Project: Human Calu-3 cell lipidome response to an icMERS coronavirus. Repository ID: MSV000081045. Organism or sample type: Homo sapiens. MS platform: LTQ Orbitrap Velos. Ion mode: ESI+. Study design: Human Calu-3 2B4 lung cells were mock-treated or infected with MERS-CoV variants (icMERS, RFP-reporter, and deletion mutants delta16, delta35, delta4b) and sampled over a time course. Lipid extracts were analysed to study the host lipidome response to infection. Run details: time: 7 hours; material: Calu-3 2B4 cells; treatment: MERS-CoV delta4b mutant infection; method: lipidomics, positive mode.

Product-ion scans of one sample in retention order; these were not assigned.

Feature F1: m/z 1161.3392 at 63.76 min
- VERY STRONG [above 50% of base peak]: 1112.385 429.046
- STRONG [15-50%]: 503.235 430.144 949.154 354.987 1111.625 342.026 356.213 529.574
- MEDIUM [4-15%]: 801.924 1043.702 924.938 1083.807 1126.182 681.473 504.057 936.192 576.523 837.607 445.119 1143.353 1041.384 965.122 938.114 299.181 1110.500 416.161

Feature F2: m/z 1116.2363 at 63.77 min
- VERY STRONG [above 50% of base peak]: 993.066 1009.125
- STRONG [15-50%]: 1067.094 1081.228 1099.093 979.180 1083.042 905.086
- MEDIUM [4-15%]: 1097.932 891.065 1008.114 1066.106 1028.086
- WEAK [below 4%]: 817.083 1010.117

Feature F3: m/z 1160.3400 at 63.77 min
- VERY STRONG [above 50% of base peak]: 1111.367 1110.692
- STRONG [15-50%]: 429.150 355.067 371.242 1143.019 341.100 802.690 577.235 1125.497
- MEDIUM [4-15%]: 281.112 1072.021 796.776 503.164 1113.855 745.087 791.846 804.163 888.782 741.180 1100.244 937.950 1123.681 811.747 415.140 848.519 445.461 265.082

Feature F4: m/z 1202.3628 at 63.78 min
- VERY STRONG [above 50% of base peak]: 1114.266 1040.981 1184.203 1040.190 1142.979 1011.859 826.925
- STRONG [15-50%]: 837.752 1160.842 1185.709 470.557 1142.045 595.668 1166.378 535.366 550.452 888.871 1079.881 744.034 932.967 1058.827 1112.850 597.296 995.124 495.725 937.967 599.752 365.428

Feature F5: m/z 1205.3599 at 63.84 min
- VERY STRONG [above 50% of base peak]: 1187.181 1070.307 1193.170 1188.228 1120.602 1117.282 838.815 1093.392
- STRONG [15-50%]: 1146.086 845.019 1043.978 1084.981 1092.322 789.067 983.235 1169.598 535.098 1043.129 966.241 1141.878 1069.539 924.890 739.863 901.130 965.314 1126.296 668.938 1033.288

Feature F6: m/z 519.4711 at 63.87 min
- VERY STRONG [above 50% of base peak]: 519.473
- STRONG [15-50%]: 518.937
- MEDIUM [4-15%]: 519.936
- WEAK [below 4%]: 518.806 518.765 518.495 519.813 519.309 519.241 518.551 519.593 519.741

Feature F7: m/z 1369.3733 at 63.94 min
- VERY STRONG [above 50% of base peak]: 1335.163
- STRONG [15-50%]: 355.189 429.135 1333.849 430.113 503.154
- MEDIUM [4-15%]: 431.181 356.156 505.160 371.187 357.105 341.111 325.064 445.201 504.212 327.028 1335.936 342.230 1352.925
- WEAK [below 4%]: 281.089 1331.484 372.993 370.443 904.954 369.228 964.238 325.995 446.336

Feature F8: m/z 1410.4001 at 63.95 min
- VERY STRONG [above 50% of base peak]: 1323.293 1392.985 1307.618
- STRONG [15-50%]: 1351.467 993.111 1160.994 1318.990 1241.545 1269.510 1394.437 837.840 1375.951 847.574 1357.623 1135.952 779.190 1325.728 845.765 1266.187
- MEDIUM [4-15%]: 838.673 1066.736 809.472 765.855 1291.021 941.931 1157.978 1111.011 966.433

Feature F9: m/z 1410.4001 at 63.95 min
- VERY STRONG [above 50% of base peak]: 1322.119 1391.869
- STRONG [15-50%]: 1225.161 837.717 1367.958 1208.916 829.762 606.624 819.690 1123.847 1320.456 867.949 815.388 1134.139 762.367 1372.891 800.229 1321.132 1288.065 842.610 760.734 1298.944
- MEDIUM [4-15%]: 1194.201 635.553 827.742 661.523 1031.854 1235.814

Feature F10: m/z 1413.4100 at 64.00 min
- VERY STRONG [above 50% of base peak]: 1396.185 1398.285 1266.495
- STRONG [15-50%]: 1354.458 1325.163 1355.805 1067.512 1117.197 898.791 1309.109 679.523 1327.896 1005.051 1147.031 572.367 1027.523 1228.160
- MEDIUM [4-15%]: 1397.113 1044.516 354.290 1325.854 924.642 619.804 1329.103

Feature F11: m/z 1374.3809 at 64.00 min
- VERY STRONG [above 50% of base peak]: 1359.298 1358.312
- STRONG [15-50%]: 425.420 821.683 328.919 1174.589 139.884 121.118 263.299 713.134 651.380 573.985 584.458 261.057

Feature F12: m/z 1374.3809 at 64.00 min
- VERY STRONG [above 50% of base peak]: 1339.439 1338.665
- STRONG [15-50%]: 431.220

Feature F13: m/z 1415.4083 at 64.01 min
- VERY STRONG [above 50% of base peak]: 1399.225 869.568 843.571 1400.215
- STRONG [15-50%]: 1268.402 825.511 1194.486 1193.323 851.705 799.487 1267.337
- MEDIUM [4-15%]: 925.799 1370.311 1017.006 656.566 795.091 1232.189 1041.679 1103.274 1331.041 1266.355 1355.013 689.568 785.776 1325.240 1367.393 966.072 1371.027

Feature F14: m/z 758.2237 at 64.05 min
- VERY STRONG [above 50% of base peak]: 503.122 281.036 429.119
- STRONG [15-50%]: 420.347 392.332 364.257 341.026 740.785 355.078
- MEDIUM [4-15%]: 299.009 415.060 183.995 367.339 395.358 339.321 221.037 739.717 698.604
- WEAK [below 4%]: 265.007 359.007 390.319

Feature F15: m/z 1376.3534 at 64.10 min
- VERY STRONG [above 50% of base peak]: 1375.438 1376.359

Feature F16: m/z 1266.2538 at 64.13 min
- VERY STRONG [above 50% of base peak]: 1216.160
- STRONG [15-50%]: 1128.171 1215.442 1232.167 1040.163
- MEDIUM [4-15%]: 1142.237 1127.206 1207.431 1144.357 1248.492 1159.591 951.091 1182.650 966.059 846.838 1210.628 1250.972 1249.250 1211.973
- WEAK [below 4%]: 1258.650 878.039 1178.742 969.834 1070.423 1231.037 1161.567 891.134 1204.673

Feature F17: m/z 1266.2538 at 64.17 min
- VERY STRONG [above 50% of base peak]: 1215.174
- STRONG [15-50%]: 1127.186 1231.170 1210.882 1159.251 1248.288 1206.017
- MEDIUM [4-15%]: 1207.404 1178.184 1249.050 1250.113 1039.227 1141.149 1202.277 1113.221 1069.075 1053.226 1239.247 1221.715 1135.961 1104.327 1072.283 1178.935 1025.562
- WEAK [below 4%]: 918.909 846.738 586.946 1180.057

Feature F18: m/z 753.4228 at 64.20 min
- VERY STRONG [above 50% of base peak]: 379.362
- STRONG [15-50%]: 361.367 736.240 339.985
- WEAK [below 4%]: 380.414 734.653

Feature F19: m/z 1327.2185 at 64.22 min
- VERY STRONG [above 50% of base peak]: 1292.224 1276.239 1188.090
- STRONG [15-50%]: 1204.108 1275.419 1291.452 1220.147
- MEDIUM [4-15%]: 1202.127 1100.130 1114.236 1187.009 1219.524 1203.379 1309.531 1201.351 1239.957 1113.059
- WEAK [below 4%]: 1141.788 1099.318 1182.203 964.945 824.916

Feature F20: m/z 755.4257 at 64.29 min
- VERY STRONG [above 50% of base peak]: 379.398 381.416 380.449
- STRONG [15-50%]: 738.462 361.400 737.702 363.399 340.024 362.429 342.020
- MEDIUM [4-15%]: 341.034 736.406
- WEAK [below 4%]: 695.461 696.588

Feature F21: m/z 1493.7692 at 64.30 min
- VERY STRONG [above 50% of base peak]: 891.478
- STRONG [15-50%]: 847.746 895.634 901.615 877.649 875.457 1476.278 1001.585 1321.876 892.498 1475.266 1319.269 1225.949
- MEDIUM [4-15%]: 1079.845 672.681 1348.535 898.256 871.751 776.571 1239.841 619.679 879.605 1342.782 784.657 617.686 1299.785 881.656 1411.700

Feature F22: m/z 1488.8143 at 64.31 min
- VERY STRONG [above 50% of base peak]: 1471.206 1399.787 1470.384 1295.927 1355.485 1403.900 1170.865
- STRONG [15-50%]: 1430.843 1375.016 1424.514 1372.037 1456.989 1399.045 1412.973 1235.246 1472.067 923.035 1411.265 893.785 1297.359 728.814
- MEDIUM [4-15%]: 1062.846 725.629 848.476 845.409 880.428 1128.611

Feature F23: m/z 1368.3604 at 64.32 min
- VERY STRONG [above 50% of base peak]: 1333.545 1334.490 355.173
- STRONG [15-50%]: 429.256 430.153 822.809 1351.299 356.163 446.249 1281.089 795.572 341.118 821.764 849.636
- MEDIUM [4-15%]: 1315.912 344.861 1328.262 503.374 847.590 575.709 797.641 327.088 901.870 1311.596 323.006 504.207 1331.957 1353.776

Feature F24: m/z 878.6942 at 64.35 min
- VERY STRONG [above 50% of base peak]: 184.025 737.751
- MEDIUM [4-15%]: 819.770 818.751 592.624
- WEAK [below 4%]: 736.872 695.752

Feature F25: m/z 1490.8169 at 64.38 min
- VERY STRONG [above 50% of base peak]: 873.531 874.513 899.422 900.650
- STRONG [15-50%]: 1236.806 1210.798 916.706 1433.320 1209.739
- MEDIUM [4-15%]: 1387.148 901.640 889.951 875.700 1473.087 870.007 805.857 1229.012 619.289 1187.696 918.585 926.260 876.626 848.523 1417.258 946.434 843.772 854.617 872.003

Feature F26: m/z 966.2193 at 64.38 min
- VERY STRONG [above 50% of base peak]: 668.954 221.084 149.044 594.935 534.968
- STRONG [15-50%]: 147.065 460.950 281.050 225.042 400.983 239.094 237.079 207.032
- MEDIUM [4-15%]: 341.017 475.002 299.061 355.069 608.986 415.035 359.027 326.965 167.055 683.008 266.998 285.008 344.976 418.994
- WEAK [below 4%]: 549.020

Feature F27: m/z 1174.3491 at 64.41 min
- VERY STRONG [above 50% of base peak]: 1087.076 1157.930 1156.798
- STRONG [15-50%]: 1087.978 429.220 1115.677 1139.817 697.902 1089.632 1112.282 998.980 1012.862 1110.638 1068.752 472.570 997.924 685.903 999.997 355.129 1114.479 578.291 931.280 632.783 897.795 1085.904 430.184 759.067 1039.771

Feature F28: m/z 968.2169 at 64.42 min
- VERY STRONG [above 50% of base peak]: 149.044 670.952 221.084 596.934 147.065
- STRONG [15-50%]: 536.967 669.954 225.042 281.050 594.935 535.969 668.953 534.967 595.937 460.949 462.948 207.032 400.982 239.094 222.085
- MEDIUM [4-15%]: 461.949 299.060 223.080 402.982 341.016 401.983 151.041 326.964

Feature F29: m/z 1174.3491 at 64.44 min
- VERY STRONG [above 50% of base peak]: 1085.963 1156.157
- STRONG [15-50%]: 1114.860 1157.019 1113.861 1085.146 1111.409 471.443 1087.048 1012.098 1099.879 1089.403 951.985 896.755
- MEDIUM [4-15%]: 685.011 1041.827 1012.731 557.513 902.643 774.265 922.818 932.609 904.985 892.223 839.997 797.640 840.893 818.045

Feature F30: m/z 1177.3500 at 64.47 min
- VERY STRONG [above 50% of base peak]: 1159.047 1160.057 1127.872 549.288
- STRONG [15-50%]: 1134.302 1104.920 1039.986 979.778 541.355 1117.896 1113.043 864.018 569.522 1168.861 1114.296 733.026 850.781 1045.988 1148.194 430.130 746.031 689.841 1146.551 699.686 880.181 1054.257 504.148
- MEDIUM [4-15%]: 653.318

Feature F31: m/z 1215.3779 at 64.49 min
- VERY STRONG [above 50% of base peak]: 1127.962
- STRONG [15-50%]: 1155.747 1040.268 1025.093 1112.871 1198.141 1129.083 810.134 1086.380
- MEDIUM [4-15%]: 1189.844 1054.127 1156.599 1198.995 1180.291 824.626 839.315 966.055 1131.431 1203.684 1199.632 1083.868 1151.273 1055.194 1162.970 1173.892 507.226 1173.165 475.074

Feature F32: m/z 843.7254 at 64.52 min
- VERY STRONG [above 50% of base peak]: 183.997
- STRONG [15-50%]: 825.861
- MEDIUM [4-15%]: 783.770 784.698 719.714
- WEAK [below 4%]: 758.465

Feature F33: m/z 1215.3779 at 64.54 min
- VERY STRONG [above 50% of base peak]: 1127.048
- STRONG [15-50%]: 1198.001 1125.874 1053.159 1197.098 1155.298 1039.059 1157.835 985.767 898.374 919.220 1069.047
- MEDIUM [4-15%]: 1044.029 1151.147 1156.150 984.062 1101.892 1141.009 1199.046 1180.153 1127.959 1096.989 838.014 951.226 1181.406 878.829 495.197 469.379

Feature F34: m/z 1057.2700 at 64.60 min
- VERY STRONG [above 50% of base peak]: 935.064 951.234
- STRONG [15-50%]: 1041.145 950.597
- MEDIUM [4-15%]: 1040.100 997.973 935.859 1022.833 933.428 970.107 431.368 949.506 1009.244 918.770
- WEAK [below 4%]: 952.153 847.213 896.679 878.889 432.160 969.119 773.285 900.816 791.065 846.613 973.755 1035.914 986.037 995.909

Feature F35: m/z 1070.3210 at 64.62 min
- VERY STRONG [above 50% of base peak]: 355.068 341.016
- STRONG [15-50%]: 281.050 285.009 390.033 359.027 266.998 299.060
- MEDIUM [4-15%]: 149.044 389.035 429.085 388.031 223.063 207.032 391.027 147.066 225.041 583.360 330.958 842.290 651.706 265.175 847.847
- WEAK [below 4%]: 298.855 812.265 330.321 220.054

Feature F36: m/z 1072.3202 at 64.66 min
- VERY STRONG [above 50% of base peak]: 371.115 355.087 445.138 341.025 447.149 429.083
- STRONG [15-50%]: 446.134 372.136 357.126 356.165 266.941 281.024 373.103 430.202 431.127 342.087 343.061 503.222 519.226 325.064 521.187
- MEDIUM [4-15%]: 282.078 505.240 520.293 283.112 325.977 269.002 250.968

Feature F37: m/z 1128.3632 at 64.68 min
- VERY STRONG [above 50% of base peak]: 355.112 1038.249 429.149 356.126 503.152
- STRONG [15-50%]: 430.131 504.208 281.049 1037.079 1041.182
- MEDIUM [4-15%]: 341.042 282.039 578.227 371.173 1111.880 1110.999 342.046 266.886 577.141 445.146 519.388 800.198 372.261 967.150 325.110 446.262 416.222
- WEAK [below 4%]: 520.214

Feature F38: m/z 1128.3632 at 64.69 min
- VERY STRONG [above 50% of base peak]: 355.032 429.086
- STRONG [15-50%]: 503.133 1037.285 281.025 1040.051
- MEDIUM [4-15%]: 577.083 1036.628 340.996 371.201 1110.066 1035.285 267.014 799.285 445.270 1021.080 1110.903 1039.219 966.197
- WEAK [below 4%]: 519.058 965.351 502.321 325.003 1068.987 1068.252 1025.154 415.110 299.004

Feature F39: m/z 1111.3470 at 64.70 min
- VERY STRONG [above 50% of base peak]: 1094.080 1025.194 1095.083 1053.045 1052.192 839.715 1027.772 1054.550
- STRONG [15-50%]: 951.202 937.225 840.981 863.024 938.083 846.610 1024.151 643.753 891.266 1039.215 918.654 1041.094 971.814 426.098 1095.981 576.067 390.348
- MEDIUM [4-15%]: 1051.177 1026.038 876.875

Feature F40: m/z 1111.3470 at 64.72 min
- VERY STRONG [above 50% of base peak]: 839.717 1093.016 1094.027 1026.763 1051.945
- STRONG [15-50%]: 1050.932 1022.831 1075.850 825.883 838.768 780.990 1023.791 824.806 917.643 983.938 1053.923 1094.979 1029.711 1052.768 1067.279
- MEDIUM [4-15%]: 1048.864 1061.657 837.847 1075.003 845.119 925.676 980.002 502.271

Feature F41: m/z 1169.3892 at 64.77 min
- VERY STRONG [above 50% of base peak]: 1085.735
- STRONG [15-50%]: 1152.373 1153.052 1105.009 1111.103 977.587 1082.135 1026.647 1112.829 1112.021 1110.120
- MEDIUM [4-15%]: 883.495 1127.035 615.374 754.736 1097.211 875.893 1083.188 980.090 1039.994 940.791 930.962 917.553 490.428 825.928 390.127 1000.751 1089.515

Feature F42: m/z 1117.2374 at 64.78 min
- VERY STRONG [above 50% of base peak]: 1011.204
- STRONG [15-50%]: 995.064 1010.466
- MEDIUM [4-15%]: 1100.054 1101.167 1009.226 1083.269 1069.147 1030.210 1085.206 907.066 1033.667
- WEAK [below 4%]: 993.672 839.880 981.182 1012.271 891.216 622.830 980.048 900.910 1058.161 983.604 357.039 1057.420 895.267 1059.977 842.757 766.776

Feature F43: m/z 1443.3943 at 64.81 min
- VERY STRONG [above 50% of base peak]: 1409.398
- STRONG [15-50%]: 429.095 355.114 1408.323 503.270 430.247
- MEDIUM [4-15%]: 341.099 356.193 431.128 1407.205 869.574 357.076 371.196 505.231 504.258 871.649 879.646 326.041 897.645 445.382 872.693 327.045 325.073
- WEAK [below 4%]: 415.072 651.075 853.662 851.641 575.251

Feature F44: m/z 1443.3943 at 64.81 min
- VERY STRONG [above 50% of base peak]: 1408.157
- STRONG [15-50%]: 429.081 355.022 430.129 503.119
- MEDIUM [4-15%]: 1406.713 341.042 356.019 504.055 445.135 325.072 871.491 415.060
- WEAK [below 4%]: 578.240 1392.165 577.065 1169.466 372.141 1391.034 874.148 725.311 964.415 326.884 342.085 446.147

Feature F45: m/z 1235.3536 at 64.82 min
- VERY STRONG [above 50% of base peak]: 1187.386
- STRONG [15-50%]: 1201.170 429.166 355.136 1186.761 430.149 1218.303 504.213
- MEDIUM [4-15%]: 1199.726 431.063 503.122 281.032 1219.340 357.046 356.121 1069.644 817.231 266.994 1148.039 342.115 505.122 327.035 445.978 324.987 341.047 1092.059 1216.673 524.256

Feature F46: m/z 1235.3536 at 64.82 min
- VERY STRONG [above 50% of base peak]: 1186.270
- STRONG [15-50%]: 355.151 504.285 429.198 430.157 1184.536
- MEDIUM [4-15%]: 281.096 341.109 948.346 503.263 1200.311 250.914 325.101 446.088 1150.892 1219.066 1170.190 356.156 416.037 1183.016 1147.221 879.593
- WEAK [below 4%]: 535.194 977.800 1202.141 901.578 445.140 679.784

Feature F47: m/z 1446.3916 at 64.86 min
- VERY STRONG [above 50% of base peak]: 1411.459 1410.362
- STRONG [15-50%]: 429.085 355.095 430.196 341.101 356.068 327.380 574.773 1395.467 852.764 431.164 1394.306 601.641 848.699 503.171
- MEDIUM [4-15%]: 505.320 1189.361 343.151 506.263 871.612 847.555 965.492 433.249 371.209 357.365 432.370 726.507

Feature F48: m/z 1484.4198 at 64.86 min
- VERY STRONG [above 50% of base peak]: 1237.549 1466.234 1424.637 884.718
- STRONG [15-50%]: 893.487 1146.546 891.406

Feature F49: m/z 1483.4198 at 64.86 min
- VERY STRONG [above 50% of base peak]: 1423.299 896.306 925.664 863.526 621.865 893.388
- STRONG [15-50%]: 1256.792 864.565 1425.899 1209.315 895.514 1465.375 587.505 847.430 1365.694

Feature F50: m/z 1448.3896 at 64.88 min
- VERY STRONG [above 50% of base peak]: 1401.323 210.137 283.873 1122.272 997.585 192.792 1318.805 312.903 732.553 737.565

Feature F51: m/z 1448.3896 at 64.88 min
- VERY STRONG [above 50% of base peak]: 1413.348
- STRONG [15-50%]: 1412.349 429.091 431.119 357.144
- MEDIUM [4-15%]: 433.095 505.280 355.143 432.213 1397.201 876.887 430.157 358.073
